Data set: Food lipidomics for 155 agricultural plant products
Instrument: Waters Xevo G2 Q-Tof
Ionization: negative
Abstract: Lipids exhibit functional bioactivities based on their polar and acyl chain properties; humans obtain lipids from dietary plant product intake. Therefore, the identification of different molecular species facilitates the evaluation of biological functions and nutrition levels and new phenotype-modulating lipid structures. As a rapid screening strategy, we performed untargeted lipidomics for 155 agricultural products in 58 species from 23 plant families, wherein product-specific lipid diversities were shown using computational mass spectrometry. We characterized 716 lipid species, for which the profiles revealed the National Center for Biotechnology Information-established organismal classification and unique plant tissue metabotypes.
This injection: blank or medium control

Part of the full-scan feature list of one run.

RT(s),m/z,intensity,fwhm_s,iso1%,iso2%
152,109.042,7.6e2,1,-,-
153,160.842,5.7e2,4,-,-
153,195.810,5.5e2,1,-,-
154,176.844,1.1e3,14,-,-
154,221.843,5.9e2,2,-,-
155,187.862,4.7e2,2,-,-
155,320.723,4.2e2,3,-,-
156,219.846,7.2e2,5,-,-
158,144.883,4.8e2,2,-,-
159,320.719,4.3e2,3,-,-
160,221.844,5.5e2,6,-,-
160,187.862,5.8e2,7,-,-
160,243.898,4.2e2,3,-,-
161,160.843,4.9e2,6,-,-
163,219.848,7.5e2,2,-,-
164,160.839,4.3e2,3,-,-
165,180.841,7.5e2,4,-,-
165,195.811,6.0e2,5,-,-
165,255.819,4.6e2,3,-,-
165,199.808,4.1e2,2,-,-
166,243.900,7.3e2,1,-,-
166,141.869,4.2e2,2,-,-
167,160.844,5.0e2,4,-,-
168,109.041,4.8e2,2,-,-
169,219.845,7.4e2,8,15,-
170,257.818,4.3e2,7,-,-
170,255.825,4.3e2,2,-,-
171,197.808,7.3e2,5,-,-
172,189.856,6.0e2,3,-,-
172,138.021,4.1e2,2,-,-
173,162.840,6.9e2,4,-,-
173,187.859,4.3e2,2,-,-
174,219.847,8.3e2,3,-,-
174,255.233,4.5e2,3,-,-
175,219.844,6.1e2,2,-,-
175,144.881,4.4e2,2,-,-
175,180.839,7.0e2,14,-,-
176,176.843,1.5e3,24,-,-
182,162.840,7.2e2,1,-,-
182,322.720,4.3e2,5,-,-
183,160.843,4.3e2,5,-,-
183,109.040,4.6e2,5,-,-
183,195.812,6.4e2,7,-,-
184,180.839,9.4e2,8,-,-
184,320.720,4.7e2,4,-,-
187,187.860,4.3e2,6,-,-
187,221.844,4.7e2,5,-,-
188,243.899,4.5e2,3,-,-
189,221.840,5.5e2,2,-,-
190,197.807,6.1e2,1,-,-
191,109.040,7.2e2,2,-,-
192,109.044,4.2e2,2,-,-
193,178.842,2.1e3,47,-,-
193,320.717,4.7e2,2,-,-
195,199.805,4.7e2,2,-,-
196,195.816,4.6e2,2,-,-
196,122.892,5.4e2,2,-,-
198,187.860,8.2e2,1,-,-
198,189.858,4.7e2,2,-,-
198,144.885,4.3e2,2,-,-
200,195.812,6.7e2,6,-,-
200,221.839,6.2e2,3,-,-
200,180.838,9.2e2,4,-,-
200,197.809,6.9e2,4,-,-
200,257.819,6.2e2,3,-,-
201,255.827,4.4e2,1,-,-
203,189.860,4.5e2,2,-,-
204,109.039,5.0e2,3,-,-
204,176.844,1.3e3,8,-,-
205,146.967,5.0e2,2,-,-
205,197.807,5.8e2,6,-,-
206,109.042,4.6e2,3,-,-
206,195.816,4.1e2,1,-,-
208,180.841,8.2e2,7,-,-
209,197.809,8.8e2,6,-,-
211,221.841,5.9e2,5,-,-
211,199.806,4.7e2,3,-,-
212,219.848,6.3e2,2,-,-
212,160.844,4.8e2,2,-,-
212,100.932,4.6e2,2,-,-
212,197.805,6.4e2,3,-,-
213,257.816,5.2e2,2,-,-
213,109.039,4.9e2,3,-,-
215,219.844,8.7e2,6,-,-
216,257.821,4.3e2,6,-,-
217,197.807,5.6e2,3,-,-
218,180.842,8.8e2,8,-,-
218,320.721,5.9e2,2,-,-
218,109.041,8.9e2,2,-,-
219,180.839,8.5e2,3,-,-
219,221.843,4.7e2,4,-,-
220,219.848,8.3e2,1,-,-
221,243.902,4.3e2,10,-,-
222,219.843,1.2e3,2,-,-
223,176.843,1.2e3,23,-,-
223,189.858,4.5e2,1,-,-
223,197.810,4.8e2,6,-,-
224,320.718,4.5e2,1,-,-
224,322.721,4.8e2,4,-,-
227,109.041,5.7e2,4,-,-
227,100.933,4.4e2,2,-,-
228,255.822,4.7e2,4,-,-
228,180.840,7.7e2,8,-,-
229,197.810,8.0e2,4,-,-
229,221.842,6.4e2,17,-,-
229,322.717,4.4e2,3,-,-
230,320.718,4.3e2,5,-,-
231,197.806,6.4e2,4,-,-
232,109.039,5.0e2,2,-,-
232,257.820,5.5e2,2,-,-
233,199.804,4.0e2,1,-,-
233,180.837,5.4e2,2,-,-
234,178.841,1.9e3,15,-,-
236,219.847,1.1e3,3,-,-
238,243.902,4.9e2,3,-,-
238,197.806,7.8e2,2,-,-
239,189.860,5.1e2,2,-,-
239,178.842,2.0e3,27,-,-
239,176.842,1.1e3,2,-,-
242,195.812,4.4e2,3,-,-
242,221.844,4.6e2,2,-,-
243,195.809,5.5e2,3,-,-
245,219.848,5.9e2,4,-,-
245,144.882,4.1e2,6,-,-
245,109.041,5.3e2,2,-,-
247,197.807,8.9e2,4,-,-
247,219.844,6.6e2,4,-,-
247,195.814,7.4e2,1,-,-
247,243.898,4.1e2,3,-,-
248,109.040,4.3e2,2,-,-
251,322.714,6.6e2,2,-,-
252,221.844,5.0e2,5,-,-
253,109.043,5.6e2,2,-,-
253,160.842,4.4e2,2,-,-
253,180.839,1.0e3,15,-,-
253,197.811,4.5e2,3,-,-
254,243.899,4.5e2,6,-,-
257,243.900,4.3e2,2,-,-
259,221.841,5.9e2,5,-,-
259,109.039,5.8e2,12,-,-
262,322.717,4.2e2,3,-,-
262,144.884,4.1e2,4,-,-
263,176.843,1.3e3,17,-,-
263,322.712,4.1e2,2,-,-
264,197.807,5.8e2,11,-,-
265,195.808,5.4e2,3,-,-
266,221.844,5.2e2,2,-,-
267,219.842,6.0e2,4,-,-
268,221.843,7.0e2,1,-,-
268,178.841,1.8e3,10,-,-
270,189.859,6.5e2,2,-,-
274,219.847,9.2e2,2,-,-
275,197.809,5.0e2,3,-,-
277,219.846,8.5e2,7,-,-
277,124.050,4.6e2,2,-,-
279,197.806,4.7e2,3,-,-
280,221.840,5.5e2,7,-,-
281,180.841,7.5e2,2,-,-
281,581.531,2.8e3,2,39,-
281,581.526,3.0e3,4,37,-
281,598.519,2.0e3,4,61,-
282,571.499,1.1e3,3,-,-
282,197.809,6.5e2,4,-,-
282,195.812,5.0e2,2,-,-
282,573.498,4.7e2,3,-,-
282,320.717,5.6e2,2,-,-
282,176.843,1.5e3,18,-,-
282,158.978,4.1e2,2,-,-
283,180.838,7.1e2,1,-,-
283,162.837,4.3e2,2,-,-
284,322.715,5.2e2,10,-,-
286,221.841,8.5e2,4,-,-
286,219.846,6.9e2,4,-,-
286,243.902,6.4e2,2,-,-
287,219.841,5.4e2,5,-,-
288,142.883,7.8e2,1,-,-
288,178.842,2.0e3,26,-,-
290,243.899,5.6e2,3,-,-
293,322.719,5.2e2,4,-,-
294,199.807,4.8e2,2,-,-
294,142.883,4.1e2,3,-,-
294,320.715,4.2e2,2,-,-
296,197.811,6.2e2,2,-,-
296,195.810,6.1e2,3,-,-
296,221.840,5.0e2,3,-,-
296,146.969,4.9e2,2,-,-
296,195.814,4.6e2,4,-,-
299,243.900,6.0e2,1,-,-
299,219.844,7.0e2,6,-,-
300,109.039,6.5e2,6,-,-
300,199.800,4.3e2,1,-,-
301,195.809,5.2e2,3,-,-
301,322.711,5.2e2,4,-,-
302,176.844,1.2e3,10,-,-
302,322.721,4.8e2,4,-,-
303,320.720,4.4e2,3,-,-
304,144.882,4.3e2,3,-,-
305,100.934,6.3e2,1,-,-
305,176.843,9.7e2,3,-,-
307,197.808,6.6e2,2,-,-
